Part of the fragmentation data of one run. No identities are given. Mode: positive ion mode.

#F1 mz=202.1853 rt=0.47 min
# Big peaks (over 50%)
176.986
# Mid-size peaks (10 to 50%)
102.098	138.970	140.965	156.979	158.975	174.990	184.972	194.997
# Small peaks (up to 10%)
84.086	150.961	166.972	175.995	177.982	178.982	196.997

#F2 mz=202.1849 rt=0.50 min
# Big peaks (over 50%)
158.974	176.986
# Mid-size peaks (10 to 50%)
102.098	138.971	140.966	156.981	174.991	184.976	194.997	202.185
# Small peaks (up to 10%)
84.088	84.965	85.069	122.954	141.966	150.962	159.974	177.983	178.985

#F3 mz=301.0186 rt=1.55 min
# Big peaks (over 50%)
186.094
# Mid-size peaks (10 to 50%)
108.074	169.070	185.087	204.034	221.063	223.063	230.934	263.907
# Small peaks (up to 10%)
187.103	206.035	212.923	248.945	260.925	261.917	266.955

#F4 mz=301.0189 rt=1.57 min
# Big peaks (over 50%)
186.096
# Mid-size peaks (10 to 50%)
107.066	108.075	185.088	204.037	219.048	221.063	223.060	248.946
# Small peaks (up to 10%)
169.067	187.099	194.918	222.068	230.934	263.911

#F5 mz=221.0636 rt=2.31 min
# Big peaks (over 50%)
108.074	185.087	186.095
# Mid-size peaks (10 to 50%)
107.066	221.064
# Small peaks (up to 10%)
80.056	81.064	84.967	109.078	134.076	134.951	158.075	159.084	160.094	167.027	168.060	169.068	170.077	171.079	176.986	187.097

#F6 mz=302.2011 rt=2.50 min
# Big peaks (over 50%)
102.098
# Mid-size peaks (10 to 50%)
81.076	123.122	128.112	212.925	230.933	248.944	263.911	302.202
# Small peaks (up to 10%)
84.085	184.174	194.914	245.900	250.944	260.924	266.961	269.926

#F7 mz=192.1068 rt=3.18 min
# Big peaks (over 50%)
150.097	192.107
# Mid-size peaks (10 to 50%)
107.054	107.079	108.088	134.066	135.049	149.090
# Small peaks (up to 10%)
122.070	139.070	151.102	174.095

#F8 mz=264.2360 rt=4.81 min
# Big peaks (over 50%)
219.179
# Mid-size peaks (10 to 50%)
203.148	220.185
# Small peaks (up to 10%)
157.003	161.141	175.006	187.118	204.152

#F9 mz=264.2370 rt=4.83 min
# Big peaks (over 50%)
219.180
# Mid-size peaks (10 to 50%)
203.149	220.183
# Small peaks (up to 10%)
121.104	138.991

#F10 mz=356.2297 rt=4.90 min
# Big peaks (over 50%)
105.076	133.070
# Mid-size peaks (10 to 50%)
135.087	151.082	311.171
# Small peaks (up to 10%)
134.074

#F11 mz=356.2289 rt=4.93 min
# Big peaks (over 50%)
133.071
# Mid-size peaks (10 to 50%)
105.076	135.087	151.081	311.173
# Small peaks (up to 10%)
79.060	103.062	134.077	136.091	262.927

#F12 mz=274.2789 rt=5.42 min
# Big peaks (over 50%)
274.278
# Mid-size peaks (10 to 50%)
88.081	234.955	256.265
# Small peaks (up to 10%)
70.073	106.092	216.947	230.251	239.937	252.969	262.923

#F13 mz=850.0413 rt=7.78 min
# Big peaks (over 50%)
808.000
# Mid-size peaks (10 to 50%)
809.006
# Small peaks (up to 10%)
809.996	850.053

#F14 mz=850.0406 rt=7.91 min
# Big peaks (over 50%)
808.001
# Mid-size peaks (10 to 50%)
809.002
# Small peaks (up to 10%)
87.050	810.018	850.035

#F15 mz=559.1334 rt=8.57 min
# Big peaks (over 50%)
559.134
# Mid-size peaks (10 to 50%)
224.068	357.073
# Small peaks (up to 10%)
223.067	225.048	227.049	283.056	285.013	286.009	287.011	299.068	301.065	355.074	356.073	358.072

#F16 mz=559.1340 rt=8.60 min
# Big peaks (over 50%)
559.135
# Mid-size peaks (10 to 50%)
184.894	223.069	224.067	357.072
# Small peaks (up to 10%)
225.050	281.062	285.013	287.012	300.067	356.074	359.068

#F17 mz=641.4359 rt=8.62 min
# Big peaks (over 50%)
641.437
# Small peaks (up to 10%)
117.096	175.138	389.252

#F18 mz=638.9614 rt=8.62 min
# Big peaks (over 50%)
87.052	117.095	175.139	637.411

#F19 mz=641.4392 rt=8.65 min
# Big peaks (over 50%)
641.436
# Small peaks (up to 10%)
99.087	117.096	175.137	389.254

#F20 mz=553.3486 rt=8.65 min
# Big peaks (over 50%)
553.349
# Mid-size peaks (10 to 50%)
87.052	223.070	225.047	285.013	299.068	355.071	550.632	551.636
# Small peaks (up to 10%)
300.071	371.103	373.087	475.292	530.354	530.850	551.380

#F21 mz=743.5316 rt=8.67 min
# Big peaks (over 50%)
117.098	175.138	389.251	438.289	447.298	496.330	505.339	525.352	563.382	621.423	737.496
# Mid-size peaks (10 to 50%)
108.091	157.109	186.130	233.179	313.204	380.248	408.263	409.268	467.313	679.459	680.459

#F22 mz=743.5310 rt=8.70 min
# Big peaks (over 50%)
117.098	157.128	175.139	186.129	233.177	438.290	447.296	496.327	505.334	621.416	679.463
# Mid-size peaks (10 to 50%)
99.087	108.092	115.081	157.109	313.203	380.250	389.255	409.271	409.770	467.314	525.349

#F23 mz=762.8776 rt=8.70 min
# Big peaks (over 50%)
99.087	115.081	117.097	175.138	389.254	438.292	679.464	759.856
# Mid-size peaks (10 to 50%)
81.036	87.051	137.113	233.176	331.210	409.271	467.308	496.328	505.340	525.357	621.420	737.508	760.195	760.525

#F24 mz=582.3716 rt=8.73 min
# Big peaks (over 50%)
582.370
# Mid-size peaks (10 to 50%)
87.050
# Small peaks (up to 10%)
203.135	475.294	559.372	559.871	560.377

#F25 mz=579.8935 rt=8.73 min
# Big peaks (over 50%)
87.051	559.366
# Mid-size peaks (10 to 50%)
145.092	175.139	203.132	261.172	559.867	577.338	577.376

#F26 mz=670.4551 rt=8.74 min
# Big peaks (over 50%)
670.458
# Small peaks (up to 10%)
87.051	115.079	117.098	157.125	175.138	186.129	233.180	291.224	313.202	371.219	389.254	409.274	429.275	447.287	453.291	467.312	505.328	525.352	563.367	621.420	641.425

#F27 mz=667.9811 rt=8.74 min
# Big peaks (over 50%)
117.097	175.137
# Mid-size peaks (10 to 50%)
87.048	115.082	157.107	157.132	176.143	233.180	313.199	314.202	332.108	385.237	438.287	438.798	447.290	467.313	496.836	554.872	621.416	665.429	666.458

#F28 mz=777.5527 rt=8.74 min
# Big peaks (over 50%)
108.092	115.082	117.097	157.127	175.137	563.371
# Mid-size peaks (10 to 50%)
87.051	166.133	186.128	233.177	255.160	344.220	375.240	380.253	433.283	438.293	447.299	460.303	518.346	547.372	679.453	737.513

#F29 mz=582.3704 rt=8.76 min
# Big peaks (over 50%)
582.369
# Mid-size peaks (10 to 50%)
87.051
# Small peaks (up to 10%)
184.896	203.134	385.239	417.247	475.295	530.338	559.363	559.870	579.346

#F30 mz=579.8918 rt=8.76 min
# Big peaks (over 50%)
87.051	559.367
# Mid-size peaks (10 to 50%)
203.133	341.194	559.865	577.337

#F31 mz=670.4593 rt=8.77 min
# Big peaks (over 50%)
670.459
# Small peaks (up to 10%)
87.049	101.102	115.081	117.097	157.116	175.139	215.149	233.180	255.160	313.202	349.181	389.249	409.273	496.331	505.331	581.357	667.433

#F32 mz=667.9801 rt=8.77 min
# Big peaks (over 50%)
117.096	157.130	175.140	666.209
# Mid-size peaks (10 to 50%)
186.128	233.178	313.200	371.244	380.246	429.281	438.285	447.295	467.315	477.322	496.330	505.341	525.362	563.372	621.419	665.435	665.949	666.462

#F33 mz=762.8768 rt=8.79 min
# Big peaks (over 50%)
99.087	117.097	175.138	186.132	233.179	447.298	467.306	496.332	505.340	563.376	621.416	679.461	737.498	759.858
# Mid-size peaks (10 to 50%)
115.080	157.129	380.255	389.256	438.295	525.352	525.863	622.424

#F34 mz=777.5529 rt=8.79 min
# Big peaks (over 50%)
117.097	175.137
# Mid-size peaks (10 to 50%)
99.087	115.081	233.180	389.255	402.264	402.761	409.267	431.282	438.290	447.294	460.302	467.312	489.324	518.344	518.852	525.356	576.389	679.456	693.993	723.482

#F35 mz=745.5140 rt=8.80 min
# Big peaks (over 50%)
745.516
# Mid-size peaks (10 to 50%)
117.098	157.127	175.136	380.247	389.254	409.271	438.291	438.791	447.296	467.315	496.333	525.349	554.374	621.419	679.464	737.504	743.250	743.502
# Small peaks (up to 10%)
87.050	505.335	563.376

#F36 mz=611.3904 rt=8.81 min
# Big peaks (over 50%)
611.391
# Mid-size peaks (10 to 50%)
87.051
# Small peaks (up to 10%)
81.040	203.134	313.203	417.251	457.288	533.332	559.366	559.862	588.391	588.888	589.385	609.345

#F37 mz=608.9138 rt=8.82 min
# Big peaks (over 50%)
87.051	588.389
# Mid-size peaks (10 to 50%)
117.095	175.139	203.133	417.237	561.372	588.894	606.407	607.381
# Small peaks (up to 10%)
88.054	184.893	233.180	359.205	559.372

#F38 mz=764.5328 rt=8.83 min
# Big peaks (over 50%)
764.529
# Mid-size peaks (10 to 50%)
117.097	175.138	233.179	389.255	409.269	438.292	447.294	467.310	496.334	621.423	737.499
# Small peaks (up to 10%)
115.081	157.127	186.128	380.247	438.797	467.811	496.838	505.337	525.354	679.460

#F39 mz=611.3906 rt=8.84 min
# Big peaks (over 50%)
611.391
# Small peaks (up to 10%)
87.050	99.087	117.096	203.134	223.069	341.203	355.076	399.246	417.252	515.322	533.330	588.392	588.888	589.385	609.342

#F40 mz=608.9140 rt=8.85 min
# Big peaks (over 50%)
87.051	588.385
# Mid-size peaks (10 to 50%)
175.139	203.132	223.065	299.070	355.071	417.255	475.295	588.890	589.392	605.395	606.391	607.380
# Small peaks (up to 10%)
81.037	88.054	117.098	145.090	285.013	371.113	533.324	607.333

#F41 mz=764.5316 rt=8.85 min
# Big peaks (over 50%)
764.529
# Mid-size peaks (10 to 50%)
117.097	175.138	409.272	467.312	496.332	525.355	737.501
# Small peaks (up to 10%)
157.129	186.130	233.180	380.251	389.253	438.293	438.792	447.295	467.813	496.839	505.336	563.378	583.898	621.417

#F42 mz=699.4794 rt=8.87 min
# Big peaks (over 50%)
699.479
# Mid-size peaks (10 to 50%)
696.218	696.470
# Small peaks (up to 10%)
87.051	115.083	117.097	157.108	157.129	175.139	186.129	233.179	331.211	389.250	438.298	447.300	612.417	695.722	695.970	696.719	696.973	697.227	697.477

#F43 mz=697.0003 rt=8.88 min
# Big peaks (over 50%)
117.097	175.139	695.474
# Mid-size peaks (10 to 50%)
87.051	115.082	157.108	157.128	186.130	215.151	233.181	331.207	424.780	446.286	447.294	467.314	475.309	548.360	653.403	679.454	693.462	694.446	695.227

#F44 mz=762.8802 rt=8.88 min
# Big peaks (over 50%)
117.097	175.137	233.179	380.252	389.253	409.270	438.292	447.296	467.313	496.332	505.336	525.353	737.499
# Mid-size peaks (10 to 50%)
108.091	157.109	157.128	186.130	438.796	496.835	563.382	621.419	679.458

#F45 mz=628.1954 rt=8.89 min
# Big peaks (over 50%)
223.068	299.065	355.073
# Mid-size peaks (10 to 50%)
224.068	225.047	267.002	281.054	285.014	286.013	300.065	356.074	357.070	359.031	371.104	429.091
# Small peaks (up to 10%)
73.054	149.050	167.060	301.063	360.032	372.105	373.091

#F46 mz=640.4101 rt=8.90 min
# Big peaks (over 50%)
640.411
# Mid-size peaks (10 to 50%)
87.051	637.683
# Small peaks (up to 10%)
115.081	117.096	175.136	203.135	389.252	417.249	447.290	475.285	505.340	591.372	617.409	617.912	618.402	636.947	637.190	637.431	637.933	638.180	638.436

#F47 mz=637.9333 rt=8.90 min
# Big peaks (over 50%)
87.050	617.411	637.934
# Mid-size peaks (10 to 50%)
81.038	115.081	117.097	175.139	203.134	215.148	261.171	409.270	438.289	438.794	467.317	475.289	496.330	583.392	617.910	635.149	635.411	636.150	636.414

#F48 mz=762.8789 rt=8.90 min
# Big peaks (over 50%)
117.097	175.139	389.253	409.270	438.291	447.298	467.310	496.336	505.336	525.352	554.377	563.377	621.424	679.463	737.504
# Mid-size peaks (10 to 50%)
108.092	115.082	233.180	380.247	438.795	525.859	583.395

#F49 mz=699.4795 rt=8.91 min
# Big peaks (over 50%)
699.479
# Mid-size peaks (10 to 50%)
695.972	696.218	696.470	696.720
# Small peaks (up to 10%)
87.050	117.097	133.092	157.130	175.138	233.181	371.253	375.227	389.246	447.295	467.309	505.338	695.722	696.107	696.977	697.216	697.470

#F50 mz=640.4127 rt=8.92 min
# Big peaks (over 50%)
640.412
# Mid-size peaks (10 to 50%)
87.051
# Small peaks (up to 10%)
81.040	115.082	117.096	133.091	200.128	203.130	261.169	417.245	475.301	591.373	617.407	617.912	618.420	636.933	637.186	637.435	637.686	637.934	638.187	638.436

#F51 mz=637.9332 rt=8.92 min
# Big peaks (over 50%)
87.051	637.937
# Mid-size peaks (10 to 50%)
115.081	117.098	175.138	203.135	341.197	359.211	380.246	389.245	417.241	438.287	467.310	533.331	554.370	554.885	617.410	617.912	618.410	635.150	635.407	636.152

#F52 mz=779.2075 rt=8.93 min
# Big peaks (over 50%)
779.204
# Mid-size peaks (10 to 50%)
117.097
# Small peaks (up to 10%)
99.087	115.081	157.126	175.137	233.177	389.250	402.261	409.271	431.285	438.294	447.298	460.304	467.314	496.332	505.334	518.347	525.353	547.363	723.486	737.504

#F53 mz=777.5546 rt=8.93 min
# Big peaks (over 50%)
117.098	175.138	186.130	233.178	355.073	380.251	409.272	431.283	460.305	489.321	505.334	518.345	547.366	563.378	605.417	679.461	737.497
# Mid-size peaks (10 to 50%)
157.130	438.294	447.297	621.418	665.444

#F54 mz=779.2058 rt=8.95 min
# Big peaks (over 50%)
779.205
# Small peaks (up to 10%)
99.087	117.096	157.127	175.138	233.179	355.074	409.270	431.282	431.788	438.292	447.296	460.305	467.312	489.322	496.335	518.349	547.368	549.362	554.380	679.463	737.505

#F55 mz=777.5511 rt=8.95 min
# Big peaks (over 50%)
117.097	157.128	175.138	518.346	547.361
# Mid-size peaks (10 to 50%)
99.085	375.241	402.262	409.274	431.286	433.277	438.294	447.294	460.304	467.311	489.326	496.333	496.832	525.354	583.399	605.413	737.504

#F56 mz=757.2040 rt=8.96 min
# Big peaks (over 50%)
117.097	175.139	233.180	389.251	409.269	438.291	447.294	467.311	496.332	505.339	525.353	563.379	621.421	679.460	737.508
# Mid-size peaks (10 to 50%)
115.082	157.128	380.248	496.837	554.374	754.512	754.759

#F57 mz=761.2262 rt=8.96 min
# Big peaks (over 50%)
117.097	175.138	380.251	389.255	409.268	438.291	447.296	467.311	467.815	496.333	496.836	505.335	525.355	525.858	563.379	621.420	679.460	737.504
# Mid-size peaks (10 to 50%)
157.123	186.130	554.376	583.394

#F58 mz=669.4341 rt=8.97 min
# Big peaks (over 50%)
669.434
# Mid-size peaks (10 to 50%)
87.051
# Small peaks (up to 10%)
81.038	99.087	108.092	115.081	117.097	175.140	200.127	203.133	417.248	419.265	447.298	467.312	496.326	533.336	646.433	646.934	647.431	649.417	666.207	666.450

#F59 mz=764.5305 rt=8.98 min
# Big peaks (over 50%)
764.527
# Mid-size peaks (10 to 50%)
438.292	467.312	496.332
# Small peaks (up to 10%)
117.097	175.137	186.130	233.181	380.251	389.253	409.272	447.295	467.814	496.834	505.337	525.354	554.372	563.383	583.392	621.423	679.462	737.500

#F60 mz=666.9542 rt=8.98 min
# Big peaks (over 50%)
87.050
# Mid-size peaks (10 to 50%)
117.097	175.138	200.127	203.133	261.178	417.253	496.331	646.432	646.930	663.443	664.458
# Small peaks (up to 10%)
99.088	157.128	233.182	262.174	341.205	496.836	533.334	663.694	663.950	665.397

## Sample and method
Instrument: impact
Run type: blank
Method: LC-MS C18 positive ESI, maXis Impact
